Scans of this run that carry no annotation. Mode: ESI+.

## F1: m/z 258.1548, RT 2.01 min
strong (>30%): 84.9965
medium (5-30%): 258.1556 199.0782 196.1129 184.0508 168.1146 144.0782 127.0061 124.9706 124.0103 120.0543 100.0081 84.0120
weak (<5%): 104.0775

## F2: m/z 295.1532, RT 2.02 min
strong (>30%): 136.0497
medium (5-30%): 137.0529 120.0525 119.0208 91.0230
weak (<5%): 280.1181 231.0928 161.0817 120.0262 94.9928 84.0492

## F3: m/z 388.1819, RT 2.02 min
strong (>30%): 344.1895 285.1108 244.0941 185.0769 185.0178 183.0699 167.0052 161.0480 127.0057
medium (5-30%): 202.0668 186.0848 184.0674 111.0272 70.0316

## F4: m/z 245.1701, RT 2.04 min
strong (>30%): 86.0644 84.9964
medium (5-30%): 187.0737 184.0715 172.9895 144.0752 130.0596 127.0077 120.0579 110.0421 109.9957 84.9260 84.0117 69.0360

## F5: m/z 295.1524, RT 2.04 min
strong (>30%): 136.0499
medium (5-30%): 295.1524 161.0840 137.0538 125.0686 120.0538 119.0217 91.0233
weak (<5%): 127.0064 118.0381 92.0263

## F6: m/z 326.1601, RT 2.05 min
strong (>30%): 280.1511
medium (5-30%): 326.1608 281.1513 265.1407 262.1402 247.1267 229.1370 225.0872 194.0975 185.0785 163.1001 127.0061 125.9983 110.0422

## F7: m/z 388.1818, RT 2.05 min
strong (>30%): 344.1909 285.1127 267.1015 244.0944 229.1375 185.0779 185.0178 167.0045 161.0474 139.0064 127.0060
medium (5-30%): 249.0890 183.0693 86.0644

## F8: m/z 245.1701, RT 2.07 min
strong (>30%): 86.0649 84.9968
medium (5-30%): 187.0757 174.9705 144.0768 132.0751 130.0402 126.0296 120.0546 119.0566 88.0085 84.0488 84.0115 70.0310

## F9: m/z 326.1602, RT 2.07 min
strong (>30%): 280.1518
medium (5-30%): 326.1599 281.1543 265.1389 247.1275 229.1374 225.0870 206.1086 194.0973 185.0781 127.0057 110.0428 70.0316
weak (<5%): 211.1249

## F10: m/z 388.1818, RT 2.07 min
strong (>30%): 344.1874 285.1128 244.0935 229.1368 186.0841 185.0770 185.0166 184.0714 167.0057 127.0051 111.0270 86.0646
medium (5-30%): 161.0469 129.0742

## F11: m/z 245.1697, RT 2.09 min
strong (>30%): 86.0645 84.9963
medium (5-30%): 185.0783 132.0766 123.0522 119.0577 105.0407 102.0619 88.0066 84.0489 84.0124 81.0364 70.0303 69.0353

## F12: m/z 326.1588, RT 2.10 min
strong (>30%): 280.1517 229.1375 194.0980
medium (5-30%): 326.1610 281.1541 265.1370 247.1273 247.0912 237.1425 225.0875 185.0774 127.0072 110.0430 70.0307

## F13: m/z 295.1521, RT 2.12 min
strong (>30%): 136.0500
medium (5-30%): 137.0533 119.0215 91.0227
weak (<5%): 121.0381 120.0524

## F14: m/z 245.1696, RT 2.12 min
strong (>30%): 86.0643 84.9967
medium (5-30%): 187.0737 185.0789 167.0429 155.0961 136.0357 132.0743 127.0056 88.0078 87.0680 86.0000 84.0123 69.0347

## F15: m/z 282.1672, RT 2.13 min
strong (>30%): 236.1584
medium (5-30%): 282.1671 237.1608 225.1043 221.1445 209.1452 207.0938 110.0435 94.9932
weak (<5%): 194.0988 136.0387 129.0740 99.0491 84.0482

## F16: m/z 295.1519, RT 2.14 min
strong (>30%): 136.0499
medium (5-30%): 137.0533 119.0214 91.0230

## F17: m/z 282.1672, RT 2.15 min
strong (>30%): 236.1588
medium (5-30%): 282.1660 237.1598 225.1053 221.1451 209.1454 207.0931 127.0853 120.0525 110.0422 95.0305 94.9932
weak (<5%): 194.0976 136.0349

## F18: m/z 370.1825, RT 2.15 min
strong (>30%): 326.1866 324.1789 269.1169 267.1041 251.1038 250.0854 224.1044 207.0757 185.0766 184.0690 163.0996 127.0600 127.0054 110.0431

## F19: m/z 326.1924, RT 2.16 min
strong (>30%): 280.1502 265.1405 247.1295 237.1412 229.1373 221.1461 194.0979 110.0432
medium (5-30%): 247.0916 206.1077 185.0770 155.0941 112.0836 70.0313

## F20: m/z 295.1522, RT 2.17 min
strong (>30%): 136.0500
medium (5-30%): 137.0534 119.0213 91.0232

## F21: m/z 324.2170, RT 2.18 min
strong (>30%): 247.1283 221.1467 194.0972
medium (5-30%): 265.1398 237.1425 229.1368 207.0932 206.1093 155.0939 127.0060 112.0826 95.0291 86.0648 70.0312

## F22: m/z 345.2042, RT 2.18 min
strong (>30%): 286.1515
medium (5-30%): 287.1525 272.1588 186.0961 185.0766 172.1107 169.0762 141.0767 127.0598 86.0643
weak (<5%): 288.1568 201.1040 200.1193 110.0424

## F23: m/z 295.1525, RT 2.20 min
strong (>30%): 136.0500
medium (5-30%): 137.0530 119.0211 91.0232
weak (<5%): 120.0544

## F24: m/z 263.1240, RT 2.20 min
strong (>30%): 120.0534
medium (5-30%): 121.0574 116.0425 103.0246 84.9965
weak (<5%): 204.0934 186.0850 127.0055 105.0050 72.0468 70.0307

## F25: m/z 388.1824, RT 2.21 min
strong (>30%): 344.1894 285.1122 244.0958 223.1081 186.0839 185.0783 185.0167 167.0049 127.0058
medium (5-30%): 267.1023 229.1367 202.0777 139.0067 124.9888

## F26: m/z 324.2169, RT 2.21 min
strong (>30%): 221.1468 194.0978
medium (5-30%): 280.2262 237.1446 229.1366 222.1501 206.1098 189.0805 185.0786 155.0940 127.0073 112.0831 110.0422 95.0294

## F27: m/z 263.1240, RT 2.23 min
strong (>30%): 120.0533
medium (5-30%): 121.0576 116.0426 105.0039 103.0248 84.9965 70.0311

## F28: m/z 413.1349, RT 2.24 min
strong (>30%): 281.0858 162.0176 136.0360
medium (5-30%): 352.2054 309.1675 189.1182 186.0811 185.0764 184.0660 184.0527 163.0203 137.0370 127.0060
weak (<5%): 86.0645

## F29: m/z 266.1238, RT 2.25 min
strong (>30%): 84.9966
medium (5-30%): 266.1213 207.0453 204.0934 144.0772 136.0365 123.0167 121.0566 120.0527 116.0429 105.0045 70.0304
weak (<5%): 129.0759 127.0056

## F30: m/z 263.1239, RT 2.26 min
strong (>30%): 120.0532
medium (5-30%): 121.0569 116.0428 103.0244 84.9966 70.0309
weak (<5%): 204.0941

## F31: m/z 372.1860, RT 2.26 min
strong (>30%): 328.1935 269.1171 251.1053 127.0056
medium (5-30%): 330.2048 329.1946 271.1286 270.1190 252.1076 145.0182 129.0753 128.0084
weak (<5%): 285.1129 223.1098

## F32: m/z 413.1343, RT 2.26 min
strong (>30%): 162.0180 136.0360
medium (5-30%): 352.2059 281.0851 189.1178 186.0830 185.0767 184.0677 163.0195 137.0378 127.0061
weak (<5%): 295.0973 120.0384 86.0645

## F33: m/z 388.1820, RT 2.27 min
strong (>30%): 344.1898 285.1135 186.0834 185.0762 185.0162 167.0051 139.0062 129.0755 127.0060 86.0645
medium (5-30%): 172.1105 124.9908 120.0521 110.0409

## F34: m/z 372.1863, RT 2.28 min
strong (>30%): 328.1940 269.1173 251.1058 127.0058
medium (5-30%): 329.1975 270.1201 252.1085 145.0181 129.0760 128.0088
weak (<5%): 330.2072 271.1206 223.1076 86.0648

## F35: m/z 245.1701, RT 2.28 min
strong (>30%): 86.0647
medium (5-30%): 197.1452 155.0953 84.0487 84.0128 70.0303
weak (<5%): 170.0525 132.0764 130.0607 127.0036 120.0541 95.0182 87.0690 69.0335

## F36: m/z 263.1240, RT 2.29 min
strong (>30%): 120.0533
medium (5-30%): 121.0561 116.0427 103.0250
weak (<5%): 70.0307

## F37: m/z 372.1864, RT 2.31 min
strong (>30%): 328.1941 269.1173 251.1054 127.0057
medium (5-30%): 329.1968 270.1205 252.1093 223.1089 145.0183 128.0087
weak (<5%): 330.2029 271.1191 129.0021

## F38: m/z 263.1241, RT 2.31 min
strong (>30%): 120.0532
medium (5-30%): 121.0572 116.0427 103.0248 70.0310

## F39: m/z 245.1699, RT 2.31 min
strong (>30%): 86.0645
medium (5-30%): 227.0504 197.1456 155.0927 130.0607 127.0955 112.0490 84.0493 84.0127 69.0351
weak (<5%): 185.0785 172.1094 126.1023 98.0298

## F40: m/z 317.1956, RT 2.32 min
strong (>30%): 317.1949 241.1373 226.0889 213.1415 198.0923 152.0831
medium (5-30%): 200.0728 199.1115 184.0761 159.0892 120.0530 102.0622 96.0136 86.0648

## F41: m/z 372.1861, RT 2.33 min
strong (>30%): 328.1938 269.1170 251.1053 145.0182 127.0057
medium (5-30%): 330.2073 329.1965 270.1204 252.1079 128.0082
weak (<5%): 271.1225 223.1077 129.0016

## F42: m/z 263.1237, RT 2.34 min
strong (>30%): 120.0534
medium (5-30%): 121.0560 116.0424 103.0247 70.0312

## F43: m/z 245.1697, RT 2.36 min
strong (>30%): 86.0646
medium (5-30%): 197.1456 155.0941 130.0591 112.0484 87.0676 84.0486 84.0120 69.0351
weak (<5%): 225.1439 127.0961 127.0059 70.0306

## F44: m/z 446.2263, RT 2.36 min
strong (>30%): 402.2343 343.1580 127.0059
medium (5-30%): 404.2337 403.2371 344.1611 341.1425 325.1463 287.1282 269.1175 251.1053 219.0614 201.0496 145.0181

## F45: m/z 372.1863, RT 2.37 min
strong (>30%): 330.2097 269.1172 127.0058
medium (5-30%): 328.1930 271.1333 270.1205 252.1089 251.1051 186.0843 185.0771 145.0181 129.0762 128.0086 110.0413

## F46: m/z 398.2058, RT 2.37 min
strong (>30%): 356.1900 297.1136 185.0772 127.0055
medium (5-30%): 309.1135 279.1027 278.1362 261.1075 243.0971 184.0522 145.0169 125.9978 110.0422 86.0644

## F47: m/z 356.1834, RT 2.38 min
strong (>30%): 279.1197 261.1084
medium (5-30%): 300.1681 296.1473 280.1235 278.1358 262.1118 253.1217 243.0956 185.0768 127.0061 113.0063 94.9935
weak (<5%): 172.1110

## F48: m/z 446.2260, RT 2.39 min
strong (>30%): 402.2341 343.1579 251.1054 127.0056
medium (5-30%): 404.2344 403.2371 344.1611 325.1461 287.1291 269.1172 252.1082 219.0618 201.0499 145.0182

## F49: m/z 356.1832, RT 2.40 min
strong (>30%): 279.1197 261.1078
medium (5-30%): 300.1672 296.1470 280.1230 278.1355 262.1118 253.1217 243.0965 172.1110 127.0061 113.0062 94.9935 86.0647

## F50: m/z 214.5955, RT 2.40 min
strong (>30%): 186.0847 155.0828 127.0059
medium (5-30%): 177.0802 156.0873 135.0293 128.0076 109.0726 105.0403 95.0553
weak (<5%): 185.0758 154.0986 149.0825 145.0184

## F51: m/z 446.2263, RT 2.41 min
strong (>30%): 402.2346 343.1582 251.1056 127.0056
medium (5-30%): 404.2343 403.2376 344.1606 325.1463 287.1289 269.1170 252.1081 219.0612 201.0496 145.0182

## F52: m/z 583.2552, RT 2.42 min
strong (>30%): 539.2639 478.2096 419.1330 416.2507
medium (5-30%): 583.2542 540.2663 496.2212 479.2143 437.1446 417.2538 398.2378 357.1744 339.1622 265.1232

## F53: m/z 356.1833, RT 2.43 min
strong (>30%): 279.1198 261.1083
medium (5-30%): 296.1470 280.1238 278.1357 262.1124 253.1215 172.1110 127.0063 113.0063 110.0419 94.9934 86.0649
weak (<5%): 243.0967

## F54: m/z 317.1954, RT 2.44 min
strong (>30%): 226.0900 198.0926 152.0832
medium (5-30%): 317.1949 241.1377 227.0928 213.1408 199.0958 184.0762 182.0601 156.0775 138.0656 96.0136 86.0649

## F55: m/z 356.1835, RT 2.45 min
strong (>30%): 279.1201 261.1088
medium (5-30%): 296.1465 280.1243 278.1351 253.1209 251.1045 224.1114 172.1108 127.0056 113.0062 110.0423 94.9937 86.0639

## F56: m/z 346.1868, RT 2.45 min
strong (>30%): 201.1039 189.1135 187.0865 185.0770 172.1108 142.0612 130.0598 127.0057 86.0647
medium (5-30%): 141.0770 129.0760 84.0490 72.0467 70.0314

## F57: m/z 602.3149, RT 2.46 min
strong (>30%): 385.2478 296.1452 279.1201 263.1251 229.1022 228.1171 215.1195 201.1024 199.0874 187.0872 185.0740 171.0908 129.0755 86.0643

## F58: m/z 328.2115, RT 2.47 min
strong (>30%): 229.1370 215.1212 136.0495 70.0312
medium (5-30%): 185.0771 183.1280 169.1112 129.0751 127.0064 120.0531 119.0217 110.0425 91.0233 86.0648

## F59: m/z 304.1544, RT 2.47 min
strong (>30%): 188.0505 159.0686 144.0560 132.0546
medium (5-30%): 287.1256 170.0378 160.0715 149.0461 146.0357 142.0396 130.0384 86.0649 84.0492 72.0465

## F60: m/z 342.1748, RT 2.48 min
strong (>30%): 298.1818 239.1047 189.1137 141.0229 130.0608 127.0054
medium (5-30%): 255.1005 240.1066 185.0770 110.0423 107.0312 86.0650 84.0491 70.0312

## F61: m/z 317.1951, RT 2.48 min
strong (>30%): 198.0925 152.0833 138.0659
medium (5-30%): 226.0897 199.0955 96.0143 84.0490
weak (<5%): 172.1128 153.0856 129.0768 94.9935 86.0649 70.0304

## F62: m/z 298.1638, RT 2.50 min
strong (>30%): 281.1357 113.0063 94.9935
medium (5-30%): 282.1390 279.1205 263.1230 261.1082 245.1112 227.0997 185.0768 149.0113 127.0062 112.0212 81.0372

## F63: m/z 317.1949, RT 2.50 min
strong (>30%): 198.0928 152.0831
medium (5-30%): 199.0959 153.0864 138.0658 96.0140
weak (<5%): 110.0396

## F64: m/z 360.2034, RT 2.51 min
strong (>30%): 201.1042 197.1087 195.0755 172.1111 143.0929 132.0756 127.0062 86.0645 72.0471
medium (5-30%): 255.1009 243.1183 223.0728 185.0788 183.0924

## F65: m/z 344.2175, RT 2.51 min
strong (>30%): 239.1031 189.1141 185.0775 175.0965 158.0686 130.0606 129.0760 127.0057 116.0427 112.0584 110.0417 86.0650 84.0489 70.0310

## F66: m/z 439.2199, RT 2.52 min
strong (>30%): 354.1671 235.1024 185.0734 169.1112 110.0428 86.0648
medium (5-30%): 395.6882 336.1565 257.1089 239.0975 213.0688 207.1044 166.0382 70.0309

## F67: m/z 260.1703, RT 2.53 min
strong (>30%): 84.9966
medium (5-30%): 260.1694 201.0929 148.0257 144.0775 120.0535 116.0417
weak (<5%): 246.1069 218.1110 172.1118 149.0352 127.0061 85.9997 84.0487

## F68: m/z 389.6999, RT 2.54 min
strong (>30%): 253.1138 235.1017 156.0533 86.0644
medium (5-30%): 311.1477 279.1194 197.1086 187.1233 185.0754 169.1113 129.0753 120.0531 110.0425 70.0311

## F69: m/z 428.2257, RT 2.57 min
strong (>30%): 324.1988 265.1220 184.0692
medium (5-30%): 368.1914 325.2017 281.1179 267.1205 266.1246 245.1219 223.1085 221.0935 185.0753 127.0057 86.0647

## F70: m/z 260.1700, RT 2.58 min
strong (>30%): 84.9964
medium (5-30%): 260.1701 201.0932 172.1111 148.0263 144.0774
weak (<5%): 173.0847 127.0055 86.0000

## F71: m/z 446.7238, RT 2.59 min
strong (>30%): 253.1137 235.1019 200.1196 156.0530
medium (5-30%): 400.2201 254.1163 228.1163 201.1202 183.0917 169.1110 155.0942 141.0772 110.0427 86.0650

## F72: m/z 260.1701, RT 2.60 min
strong (>30%): 84.9965
medium (5-30%): 260.1701 201.0930 148.0259 144.0768
weak (<5%): 172.1111 86.0002

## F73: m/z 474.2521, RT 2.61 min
strong (>30%): 428.2506 343.1512 297.1434 285.1421 189.1030 186.0669 185.0768 171.0909 158.0690 143.0931 132.0759 86.0647
medium (5-30%): 286.1269 173.0340

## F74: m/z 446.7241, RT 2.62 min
strong (>30%): 253.1149 233.1325 215.1215 213.1413 201.1036 187.0866 185.1439 185.0761 173.1077 156.0540 136.0496 132.0756 129.0756 86.0647

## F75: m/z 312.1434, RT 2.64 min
strong (>30%): 295.1160 277.1043 127.0057 113.0063 94.9936
medium (5-30%): 296.1194 279.1182 278.1068 259.0916 243.1537 211.1078 149.0104 139.0865 95.0551

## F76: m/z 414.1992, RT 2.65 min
strong (>30%): 185.0775 184.0523
medium (5-30%): 370.2074 311.1307 186.0813 127.0055 125.9980 86.0645
weak (<5%): 231.1429 229.1361 187.0756 124.9738 104.0781

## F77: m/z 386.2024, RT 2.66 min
strong (>30%): 342.2105 283.1340 265.1222 145.0186 127.0059
medium (5-30%): 343.2137 284.1370 281.1183 266.1254 245.1223 237.1250 128.0083
weak (<5%): 285.1329 251.1059

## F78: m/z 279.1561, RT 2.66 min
strong (>30%): 161.0366 120.0532 86.0648
medium (5-30%): 234.1307 217.1039 193.0296 166.0640 164.0494 149.0352 147.0198 132.0554 127.0051 123.0169 94.9932

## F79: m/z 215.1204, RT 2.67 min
strong (>30%): 155.0831 154.0984 109.0731
medium (5-30%): 173.0600 168.1156 137.0706 127.0062 126.1006 125.9983 119.0569 95.0552 93.0389 91.0225 67.0194

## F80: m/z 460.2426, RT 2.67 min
strong (>30%): 416.2495 357.1750 355.1586 337.1496 319.1896 294.1426 229.1371 215.1202 201.1045 185.0759 184.0522 129.0760 127.0057 86.0649

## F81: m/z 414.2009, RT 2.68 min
strong (>30%): 185.0774 184.0524
medium (5-30%): 370.2059 312.1337 311.1303 293.1213 186.0807 127.0057 125.9975 124.9733 86.0646
weak (<5%): 371.2094 263.1062 104.0781

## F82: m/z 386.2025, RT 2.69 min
strong (>30%): 342.2104 283.1339 265.1223 245.1220 145.0184 127.0058
medium (5-30%): 349.1405 343.2140 284.1364 281.1183 266.1249 229.1372 227.1096 125.0692

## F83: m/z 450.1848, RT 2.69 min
strong (>30%): 199.0519 177.0113 145.0361 130.0236 99.0252
medium (5-30%): 391.1049 288.0519 274.0900 256.0771 195.0235 181.0400 177.9952 153.0423 127.0236

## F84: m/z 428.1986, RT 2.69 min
strong (>30%): 184.0526
medium (5-30%): 428.1984 245.1231 185.0757 185.0559 172.1113 154.0992 124.9731 104.0777 86.0649
weak (<5%): 410.1873

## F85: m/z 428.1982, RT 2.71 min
strong (>30%): 184.0524
medium (5-30%): 428.1981 185.0562 124.9729 104.0777 86.0647
weak (<5%): 410.1867 245.1224

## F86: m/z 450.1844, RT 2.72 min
strong (>30%): 199.0516 177.0113 145.0361 130.0235 99.0254
medium (5-30%): 391.1045 288.0513 274.0893 256.0773 195.0235 181.0397 177.9958 153.0419 127.0236

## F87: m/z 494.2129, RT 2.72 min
strong (>30%): 245.1042 169.1001 161.9989
medium (5-30%): 451.2419 419.1774 365.1644 348.1380 263.1058 227.0920 151.0874 143.9863 133.0754 120.0536 115.9886

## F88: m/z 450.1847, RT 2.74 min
strong (>30%): 199.0515 177.0111 145.0362 130.0235 99.0253
medium (5-30%): 329.0541 299.0419 288.0509 256.0772 195.0232 181.0394 177.9953 153.0421 127.0235

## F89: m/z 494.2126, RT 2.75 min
strong (>30%): 169.1000 161.9990
medium (5-30%): 451.2430 419.1774 365.1642 348.1376 263.1065 245.1047 227.0925 151.0880 143.9866 133.0753 120.0533 115.9883

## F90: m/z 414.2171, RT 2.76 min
strong (>30%): 184.0524
medium (5-30%): 414.2174 280.1407 262.1286 185.0558 124.9731 104.0778 86.0649
weak (<5%): 412.2016 322.1644 305.1384 304.1526 231.1422 127.0057

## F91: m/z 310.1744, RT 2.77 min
strong (>30%): 156.1147 139.0864
medium (5-30%): 308.1288 293.1443 251.1232 250.1375 233.1119 199.1242 140.0899 138.1023 113.0064 94.9934 93.0393 83.0171

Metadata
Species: Clitocybe sclerotoidea
MS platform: impact HD
This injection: setting: wild collected, mushroom festival, rural; material: mushroom fruiting body tissue; extract: methanol
Data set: Mount Pisgah Mushrooms 2019 Samples
Keywords: Mushrooms, Mount Pisgah
